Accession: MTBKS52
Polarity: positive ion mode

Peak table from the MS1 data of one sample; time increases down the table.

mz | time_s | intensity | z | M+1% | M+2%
110.020 | 409 | 2.5e1 | - | - | -
169.982 | 409 | 2.1e1 | - | - | -
111.988 | 410 | 3.2e1 | - | - | -
139.990 | 411 | 2.1e1 | - | - | -
877.257 | 411 | 1.6e1 | - | - | -
154.991 | 412 | 2.2e1 | - | - | -
145.933 | 412 | 1.7e1 | - | - | -
207.071 | 413 | 1.5e1 | - | - | -
158.005 | 414 | 2.6e1 | - | - | -
128.956 | 415 | 6.0e1 | - | - | -
184.986 | 415 | 1.6e1 | - | - | -
186.965 | 417 | 4.8e1 | - | - | -
141.964 | 418 | 4.8e1 | - | - | -
557.170 | 418 | 4.0e1 | - | - | -
158.008 | 419 | 2.4e1 | - | - | -
159.967 | 419 | 1.7e1 | - | - | -
498.168 | 419 | 2.0e1 | - | - | -
100.513 | 420 | 1.9e1 | - | - | -
115.969 | 420 | 1.9e1 | - | - | -
652.218 | 420 | 1.8e1 | - | - | -
156.967 | 420 | 1.6e1 | - | - | -
158.004 | 422 | 1.7e1 | - | - | -
497.151 | 423 | 5.5e1 | - | - | -
558.182 | 423 | 1.4e1 | - | - | -
154.995 | 423 | 1.8e1 | - | - | -
333.091 | 424 | 3.4e1 | - | - | -
139.988 | 424 | 1.8e1 | - | - | -
715.069 | 426 | 1.5e1 | - | - | -
330.075 | 426 | 3.3e1 | - | - | -
139.993 | 426 | 1.5e1 | - | - | -
330.081 | 427 | 2.4e1 | - | - | -
712.228 | 427 | 5.5e1 | - | - | -
135.122 | 428 | 2.3e1 | - | - | -
374.298 | 429 | 3.5e1 | - | - | -
196.142 | 429 | 3.2e1 | - | - | -
360.277 | 430 | 5.5e1 | - | - | -
367.190 | 430 | 4.2e1 | - | - | -
295.225 | 430 | 1.6e1 | - | - | -
235.174 | 430 | 3.6e1 | - | - | -
386.162 | 430 | 1.9e1 | - | - | -
163.045 | 430 | 1.8e1 | - | - | -
676.241 | 430 | 1.8e1 | - | - | -
177.134 | 431 | 4.3e1 | - | - | -
159.123 | 431 | 3.8e1 | - | - | -
594.286 | 431 | 2.4e1 | - | - | -
1094.509 | 431 | 1.7e1 | - | - | -
257.193 | 431 | 6.3e1 | - | - | -
346.265 | 431 | 5.7e1 | - | - | -
307.092 | 431 | 5.4e1 | 1 | 29 | -
360.281 | 431 | 5.1e1 | - | - | -
679.445 | 431 | 4.5e1 | - | - | -
709.388 | 431 | 2.8e1 | - | - | -
382.155 | 431 | 2.0e1 | - | - | -
717.378 | 431 | 1.5e1 | - | - | -
681.421 | 432 | 6.5e1 | 1 | 39 | -
505.360 | 432 | 5.0e1 | - | - | -
213.157 | 432 | 5.0e1 | - | - | -
497.150 | 432 | 4.1e1 | - | - | -
267.072 | 432 | 3.7e1 | - | - | -
159.119 | 432 | 3.7e1 | - | - | -
387.153 | 432 | 3.5e1 | - | - | -
621.445 | 432 | 2.7e1 | - | - | -
1091.519 | 432 | 2.5e1 | - | - | -
585.418 | 432 | 2.3e1 | - | - | -
135.118 | 432 | 2.3e1 | - | - | -
133.104 | 432 | 2.9e1 | - | - | -
557.166 | 433 | 4.2e1 | - | - | -
557.173 | 433 | 4.1e1 | - | - | -
110.022 | 434 | 2.4e1 | - | - | -
171.994 | 434 | 1.5e1 | - | - | -
128.957 | 435 | 5.5e1 | - | - | -
297.225 | 435 | 2.0e1 | - | - | -
141.962 | 437 | 3.2e1 | - | - | -
111.988 | 437 | 3.2e1 | - | - | -
661.302 | 437 | 2.4e1 | - | - | -
659.146 | 438 | 3.3e1 | - | - | -
241.892 | 438 | 1.6e1 | - | - | -
158.013 | 438 | 2.2e1 | - | - | -
186.964 | 439 | 5.5e1 | - | - | -
110.020 | 439 | 2.5e1 | - | - | -
128.955 | 442 | 5.7e1 | - | - | -
111.986 | 442 | 2.6e1 | - | - | -
145.937 | 443 | 2.0e1 | - | - | -
331.083 | 444 | 2.1e1 | - | - | -
112.963 | 445 | 1.6e1 | - | - | -
226.186 | 445 | 2.0e1 | - | - | -
130.009 | 445 | 1.5e1 | - | - | -
128.955 | 446 | 6.0e1 | - | - | -
158.007 | 446 | 2.2e1 | - | - | -
130.013 | 448 | 1.6e1 | - | - | -
169.986 | 448 | 1.8e1 | - | - | -
186.963 | 449 | 4.9e1 | - | - | -
141.964 | 451 | 3.2e1 | - | - | -
238.069 | 451 | 1.9e1 | - | - | -
285.072 | 451 | 1.5e1 | - | - | -
186.967 | 452 | 3.4e1 | - | - | -
141.967 | 452 | 3.1e1 | - | - | -
367.159 | 452 | 2.6e1 | - | - | -
165.132 | 453 | 6.0e1 | - | - | -
278.226 | 453 | 5.3e1 | - | - | -
